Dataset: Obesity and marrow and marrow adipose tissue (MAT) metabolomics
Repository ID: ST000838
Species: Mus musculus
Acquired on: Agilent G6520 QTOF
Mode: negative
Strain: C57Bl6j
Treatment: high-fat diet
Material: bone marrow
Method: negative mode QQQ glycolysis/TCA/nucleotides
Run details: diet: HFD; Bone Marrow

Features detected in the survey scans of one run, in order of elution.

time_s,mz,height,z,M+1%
829,444.686,1.6e3,-,-
830,434.732,1.7e3,-,-
830,228.848,1.7e3,-,-
830,156.913,1.4e3,-,-
831,358.800,3.0e3,-,-
831,334.827,2.6e3,-,-
831,358.852,1.4e3,-,-
831,466.735,1.3e3,-,-
832,132.945,3.3e3,-,-
832,374.828,1.5e3,-,-
833,239.035,3.5e3,-,-
833,428.713,1.9e3,-,-
833,124.008,1.6e3,-,-
833,532.692,1.5e3,-,-
833,384.727,1.4e3,-,-
834,306.772,1.7e3,-,-
834,456.764,1.5e3,-,-
835,276.854,3.8e3,-,-
835,276.990,2.2e3,-,-
835,506.678,1.7e3,-,-
835,134.942,1.7e3,-,-
836,416.763,2.6e3,-,-
836,114.980,2.4e3,-,-
836,414.764,1.8e3,-,-
836,628.613,1.2e3,-,-
837,336.815,2.1e3,-,-
837,374.774,1.7e3,-,-
837,376.816,1.5e3,-,-
837,442.690,1.5e3,-,-
837,564.629,1.5e3,-,-
837,566.634,1.3e3,-,-
838,368.757,3.7e3,-,-
838,358.804,3.1e3,-,-
838,350.787,2.8e3,-,-
838,286.807,1.9e3,-,-
838,424.719,1.7e3,-,-
838,326.838,1.5e3,-,-
838,556.672,1.4e3,-,-
838,564.634,1.4e3,-,-
838,546.661,1.3e3,-,-
839,310.794,4.1e3,-,-
839,138.941,3.8e3,-,-
839,352.782,3.7e3,-,-
839,154.919,3.5e3,-,-
839,296.819,3.5e3,-,-
839,358.800,2.9e3,-,-
839,238.861,2.9e3,-,-
839,432.735,2.6e3,-,-
839,426.717,2.5e3,-,-
839,312.793,2.5e3,-,-
839,490.699,2.2e3,-,-
839,288.803,2.2e3,-,-
839,474.724,2.0e3,-,-
839,366.760,1.8e3,-,-
839,492.695,1.7e3,-,-
839,232.838,1.7e3,-,-
839,386.726,1.7e3,-,-
839,156.912,1.6e3,-,-
839,384.732,1.6e3,-,-
839,418.762,1.5e3,-,-
839,394.790,1.5e3,-,-
839,554.678,1.5e3,-,-
839,398.791,1.4e3,-,-
839,496.713,1.4e3,-,-
839,60.993,1.4e3,-,-
839,484.683,1.3e3,-,-
840,292.827,3.2e3,-,-
840,334.828,2.8e3,-,-
840,370.754,2.6e3,-,-
840,392.795,2.5e3,-,-
840,472.728,1.8e3,-,-
840,488.698,1.6e3,-,-
840,500.650,1.4e3,-,-
840,530.707,1.3e3,-,-
840,480.741,1.3e3,-,-
844,306.773,1.5e3,-,-
844,118.969,1.3e3,-,-
845,312.843,1.6e3,-,-
846,279.234,4.5e3,-,-
846,358.849,1.2e3,-,-
847,304.776,2.0e3,-,-
847,302.781,1.3e3,-,-
848,130.087,2.2e3,-,-
849,410.755,1.7e3,-,-
850,416.762,2.1e3,-,-
850,548.659,1.4e3,-,-
852,408.757,1.8e3,-,-
853,506.681,1.2e3,-,-
854,236.914,2.5e3,-,-
854,370.751,1.8e3,-,-
855,284.269,3.1e3,-,-
855,428.712,1.3e3,-,-
856,310.847,1.9e3,-,-
857,278.927,1.3e3,-,-
859,258.039,1.8e3,-,-
859,374.829,1.4e3,-,-
860,280.845,1.5e3,-,-
861,376.820,1.4e3,-,-
861,336.818,1.4e3,-,-
863,154.917,2.1e3,-,-
863,504.979,1.3e3,-,-
863,326.832,1.3e3,-,-
864,408.763,1.5e3,-,-
865,467.015,3.0e3,-,-
865,270.849,1.5e3,-,-
866,328.819,1.4e3,-,-
871,587.127,1.6e3,-,-
872,154.932,1.7e3,-,-
873,180.947,1.6e3,-,-
874,244.063,2.1e3,-,-
874,460.013,1.4e3,-,-
875,243.083,3.1e3,-,-
875,463.269,1.3e3,-,-
876,196.919,2.6e3,-,-
876,204.988,2.1e3,-,-
876,529.293,1.9e3,-,-
876,475.986,1.4e3,-,-
876,198.915,1.3e3,-,-
877,96.970,3.4e3,-,-
878,504.283,1.4e3,-,-
879,182.059,5.3e3,-,-
879,220.960,3.2e3,-,-
880,603.022,3.1e3,-,-
880,78.959,2.8e3,-,-
880,660.980,1.7e3,-,-
880,515.284,1.6e3,-,-
880,638.989,1.5e3,-,-
880,236.912,1.5e3,-,-
880,676.955,1.4e3,-,-
881,505.278,1.8e3,-,-
881,623.016,1.7e3,-,-
881,501.267,1.4e3,-,-
881,531.292,1.3e3,-,-
881,463.272,1.3e3,-,-
882,527.100,5.1e3,-,-
883,517.282,1.6e3,-,-
883,463.268,1.6e3,-,-
884,565.056,4.4e3,1,23
884,549.082,2.9e3,1,29
884,587.046,2.8e3,-,-
884,282.253,1.7e3,-,-
884,517.278,1.6e3,-,-
884,640.984,1.3e3,-,-
885,601.034,3.2e3,-,-
885,511.128,2.1e3,-,-
885,894.122,1.4e3,-,-
885,502.256,1.3e3,-,-
885,528.103,1.3e3,-,-
886,585.059,2.0e3,-,-
886,425.964,1.7e3,-,-
886,488.275,1.6e3,-,-
886,143.045,1.5e3,-,-
886,636.152,1.5e3,-,-
886,145.061,1.4e3,-,-
886,856.167,1.3e3,-,-
887,503.278,3.4e3,-,-
887,461.271,2.9e3,-,-
887,367.019,1.5e3,-,-
887,637.145,1.5e3,-,-
887,872.142,1.5e3,-,-
888,330.060,2.7e3,-,-
888,636.148,2.2e3,-,-
888,728.032,1.7e3,-,-
888,666.078,1.7e3,-,-
888,368.015,1.6e3,-,-
889,382.992,2.3e3,-,-
889,713.055,2.1e3,-,-
890,518.988,3.6e3,-,-
890,690.077,3.2e3,-,-
890,467.037,3.2e3,1,17
890,504.997,1.7e3,-,-
890,812.077,1.6e3,1,42
890,143.048,1.5e3,-,-
891,439.948,4.6e3,-,-
891,790.096,4.1e3,1,31
891,289.115,3.1e3,-,-
891,350.042,2.2e3,-,-
891,542.959,1.4e3,-,-
892,520.976,3.2e3,-,-
892,288.067,3.0e3,-,-
892,695.083,2.9e3,-,-
892,421.955,2.5e3,-,-
892,556.944,2.4e3,-,-
892,558.935,1.6e3,-,-
892,540.969,1.6e3,-,-
892,774.120,1.5e3,1,36
892,749.012,1.4e3,1,54
892,503.013,1.3e3,-,-
892,177.036,1.3e3,-,-
892,260.088,1.3e3,-,-
893,491.900,3.5e3,-,-
893,784.990,3.0e3,-,-
893,388.005,2.5e3,-,-
893,828.052,2.3e3,-,-
893,495.886,2.3e3,-,-
893,513.882,2.0e3,-,-
893,254.075,1.6e3,-,-
893,771.004,1.6e3,-,-
893,262.087,1.6e3,-,-
893,866.006,1.5e3,-,-
893,860.913,1.5e3,-,-
893,850.032,1.5e3,-,-
893,488.283,1.4e3,-,-
894,727.031,6.2e3,-,-
894,455.923,4.5e3,-,-
894,441.941,3.7e3,-,-
894,657.127,1.8e3,-,-
894,769.015,1.8e3,-,-
894,260.091,1.4e3,-,-
895,477.916,5.1e3,-,-
895,493.891,4.2e3,-,-
895,475.926,3.8e3,-,-
895,691.073,3.2e3,-,-
895,386.017,2.8e3,-,-
895,729.029,2.4e3,1,23
895,800.963,2.2e3,1,31
895,405.980,1.8e3,-,-
896,786.982,2.7e3,-,-
896,479.915,2.2e3,-,-
896,423.973,1.9e3,-,-
896,567.826,1.3e3,-,-
897,383.989,3.3e3,-,-
898,499.897,1.8e3,-,-
899,457.919,3.1e3,-,-
900,487.284,3.9e3,-,-
900,461.939,2.3e3,-,-
900,551.849,2.0e3,-,-
901,459.943,2.1e3,-,-
901,404.986,1.7e3,-,-
901,535.870,1.4e3,-,-
902,531.850,1.6e3,-,-
902,497.901,1.4e3,-,-
903,154.917,2.8e3,-,-
903,515.874,2.5e3,-,-
903,489.277,2.5e3,1,39
903,420.963,1.8e3,-,-
904,296.820,1.9e3,-,-
904,529.858,1.5e3,-,-
904,553.845,1.4e3,-,-
904,304.777,1.3e3,-,-
905,230.843,1.7e3,-,-
905,352.784,1.6e3,-,-
905,517.877,1.4e3,-,-
906,288.805,1.3e3,-,-
907,72.970,1.4e3,-,-
908,276.855,1.8e3,-,-
909,154.944,2.1e3,-,-
909,238.863,1.5e3,-,-
909,426.720,1.3e3,-,-
910,488.282,1.4e3,-,-
911,433.296,1.4e3,1,36
912,433.301,1.3e3,-,-
914,358.807,1.3e3,-,-
919,232.924,1.8e3,-,-
923,310.796,1.9e3,-,-
924,318.863,1.5e3,-,-
925,278.849,2.4e3,-,-
925,493.892,1.8e3,-,-
925,368.757,1.7e3,-,-
925,312.794,1.4e3,-,-
925,296.823,1.4e3,-,-
925,214.869,1.3e3,-,-
926,294.823,3.3e3,-,-
926,162.839,1.4e3,-,-
926,197.808,1.4e3,-,-
926,195.811,1.3e3,-,-
927,644.320,2.0e3,2,72
933,507.035,3.1e3,1,21
933,523.009,3.1e3,-,-
933,333.904,2.0e3,-,-
933,678.097,1.5e3,1,40
933,319.567,1.3e3,-,-
934,640.143,5.2e3,1,23
934,469.080,3.0e3,-,-
934,309.861,2.2e3,-,-
934,235.927,2.0e3,-,-
934,468.846,1.8e3,-,-
935,452.872,2.9e3,-,-
935,275.944,2.9e3,-,-
935,450.879,2.2e3,-,-
935,664.029,2.2e3,-,-
935,323.079,1.9e3,-,-
935,686.010,1.9e3,-,-
936,557.917,3.7e3,1,16
936,593.878,2.5e3,-,-
936,259.965,2.3e3,-,-
936,142.017,2.1e3,-,-
936,817.958,2.1e3,-,-
936,295.960,2.0e3,-,-
936,251.901,1.8e3,-,-
936,414.902,1.7e3,-,-
936,541.942,1.7e3,-,-
936,299.910,1.7e3,-,-
936,466.853,1.7e3,-,-
936,362.958,1.5e3,-,-
936,369.824,1.4e3,-,-
936,376.946,6.3e3,-,-
936,161.994,4.7e3,-,-
936,623.009,4.2e3,1,17
936,466.015,3.7e3,-,-
936,571.896,3.5e3,-,-
936,823.966,2.6e3,1,17
936,400.991,2.4e3,-,-
936,539.948,2.3e3,-,-
936,233.935,2.1e3,-,-
936,801.984,1.9e3,-,-
936,362.964,1.9e3,-,-
936,698.919,1.8e3,-,-
936,430.876,1.5e3,-,-
936,487.053,1.4e3,-,-
936,577.907,1.4e3,-,-
936,648.054,1.3e3,-,-
936,595.873,1.3e3,-,-
937,676.939,5.6e3,-,-
937,378.937,4.8e3,-,-
937,219.979,3.4e3,-,-
937,519.945,1.8e3,-,-
937,678.938,1.6e3,-,-
937,535.919,1.5e3,-,-
937,420.935,1.3e3,-,-
937,640.981,1.3e3,-,-
937,334.075,1.2e3,-,-
938,638.983,6.1e3,-,-
938,257.938,5.9e3,-,-
938,839.941,3.5e3,1,14
938,644.991,3.5e3,1,19
938,295.890,2.8e3,-,-
938,436.903,2.6e3,-,-
938,241.961,2.2e3,-,-
938,360.972,1.9e3,-,-
938,434.908,1.9e3,-,-
938,340.995,1.7e3,-,-
938,734.898,1.5e3,-,-
938,631.846,1.4e3,-,-
938,736.892,1.4e3,-,-
939,199.968,4.9e3,-,-
939,555.922,4.6e3,-,-
939,573.891,2.3e3,-,-
939,279.917,2.2e3,-,-
939,233.933,2.1e3,-,-
939,855.914,1.8e3,-,-
939,662.961,1.5e3,-,-
939,353.850,1.2e3,-,-
940,394.913,4.9e3,-,-
940,416.963,2.4e3,-,-
940,349.875,1.4e3,-,-
941,682.947,1.3e3,-,-
942,373.915,1.3e3,-,-
943,315.885,1.4e3,-,-
943,293.889,1.4e3,-,-
943,116.970,1.3e3,-,-
943,154.946,1.3e3,-,-
949,529.290,1.5e3,-,-
949,463.268,1.2e3,-,-
950,488.280,1.3e3,-,-
952,411.687,5.5e3,2,38
952,491.732,2.9e3,-,-
952,862.339,1.3e3,1,55
953,417.967,1.3e3,-,-
955,492.234,1.5e3,-,-
956,854.392,1.9e3,1,46
959,220.887,5.0e3,-,-
959,470.257,2.0e3,-,-
959,401.991,1.6e3,-,-
960,249.975,3.6e3,-,-
963,274.053,1.6e3,-,-
964,162.839,3.0e3,-,-
964,204.913,2.4e3,-,-
964,296.819,1.3e3,-,-
964,276.855,1.2e3,-,-
966,278.848,1.7e3,-,-
967,417.965,1.3e3,-,-
968,197.808,3.1e3,-,-
969,294.822,2.1e3,-,-
969,615.265,1.4e3,-,-
973,486.235,1.5e3,-,-
974,160.842,3.2e3,-,-
977,130.087,1.8e3,-,-
979,253.220,1.4e3,-,-
982,259.130,4.2e3,1,13
982,247.042,3.7e3,-,-
982,199.805,1.6e3,-,-
987,172.958,5.2e3,-,-
988,316.097,2.4e3,1,34
990,195.811,2.4e3,-,-
990,431.965,1.5e3,-,-
990,529.288,1.4e3,-,-
990,378.015,1.4e3,-,-
991,245.114,5.9e3,1,16
991,415.988,1.6e3,-,-
991,259.935,1.4e3,-,-
992,413.991,3.0e3,-,-
992,429.966,2.2e3,-,-
992,489.278,1.7e3,-,-
995,399.045,1.8e3,-,-
996,400.118,2.0e3,-,-
997,231.100,2.1e3,-,-
998,293.115,5.6e3,-,-
1000,217.084,3.5e3,-,-
1000,154.945,2.6e3,-,-
